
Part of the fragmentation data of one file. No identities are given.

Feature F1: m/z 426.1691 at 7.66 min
| m/z | rel. int. |
|---|---|
| 119.0604 | 79 |
| 147.0552 | 643 |
| 175.0866 | 999 |
| 426.1691 | 721 |
